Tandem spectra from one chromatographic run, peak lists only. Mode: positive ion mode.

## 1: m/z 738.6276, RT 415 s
184.0568 7
236.1311 4
264.2533 4
281.0399 5
299.0501 4
380.3141 5
474.3835 6
500.3924 15
505.0928 4
736.6279 4
738.6273 100

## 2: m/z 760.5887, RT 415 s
86.0693 3
184.0546 100
185.0585 9
218.8997 3
226.9345 5
575.4933 3
657.5400 3
760.5928 11

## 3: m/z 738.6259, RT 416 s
133.0792 3
184.0527 14
200.9317 4
236.1314 4
266.9866 4
281.0386 3
299.0524 10
313.2579 3
355.0627 5
360.0194 4
380.3152 4
415.0312 3
456.3649 4
474.3786 13
500.3858 8
501.3851 4
738.6259 100

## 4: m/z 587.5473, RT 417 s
558.0146 29
559.0185 3
585.3815 3
587.5488 100

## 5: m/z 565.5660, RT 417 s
226.9355 10
236.9091 5
264.2543 5
281.2802 14
282.2688 64
283.2714 25
299.2950 8
309.3165 18
310.3002 100
311.3021 21
312.3063 6
327.3278 36
563.2825 5
565.5612 11

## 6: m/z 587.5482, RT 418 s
327.0666 4
457.4021 4
558.0143 25
585.0756 4
586.0414 9
587.5460 100

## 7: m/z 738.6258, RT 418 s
144.0808 5
158.9411 6
163.9918 5
184.0545 16
236.1381 11
299.0525 5
359.0205 8
361.2707 5
380.3083 6
381.3097 5
456.3622 5
474.3725 16
475.3673 5
482.3849 8
500.3947 6
735.6551 6
736.6132 7
738.6311 100

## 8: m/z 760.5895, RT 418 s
95.0583 4
124.9742 3
184.0548 100
185.0589 9
200.9408 3
235.0821 3
500.3878 4
758.6057 3
760.5874 14

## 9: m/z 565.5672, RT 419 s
92.0314 5
128.9305 5
163.1282 5
184.8696 5
262.2482 4
281.2847 13
282.2667 100
283.2746 22
299.2966 16
310.3005 72
311.1828 5
311.3040 22
312.2987 5
327.3292 22
328.3237 6
362.8659 4
563.4123 5

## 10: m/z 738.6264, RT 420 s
128.9322 7
144.0776 5
184.0541 7
217.0585 6
236.1312 5
262.9112 5
337.3315 5
344.9549 5
359.0155 5
380.3067 9
474.3750 5
496.3483 5
500.3963 10
501.3972 8
553.4850 5
644.0145 8
738.6239 100

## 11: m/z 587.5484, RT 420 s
200.9351 4
413.9601 4
558.0236 18
586.0469 5
587.5492 100

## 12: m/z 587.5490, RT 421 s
265.0901 3
393.9808 3
413.9728 4
521.2463 3
558.0157 22
559.0128 5
586.0441 12
587.5485 100

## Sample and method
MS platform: maXis
Method: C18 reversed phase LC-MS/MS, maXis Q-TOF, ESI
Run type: blank
Title: Cyanobacteria extracts and fractions - LC-MSMS
Tags: Rivulariaceae, Cyanobacteria
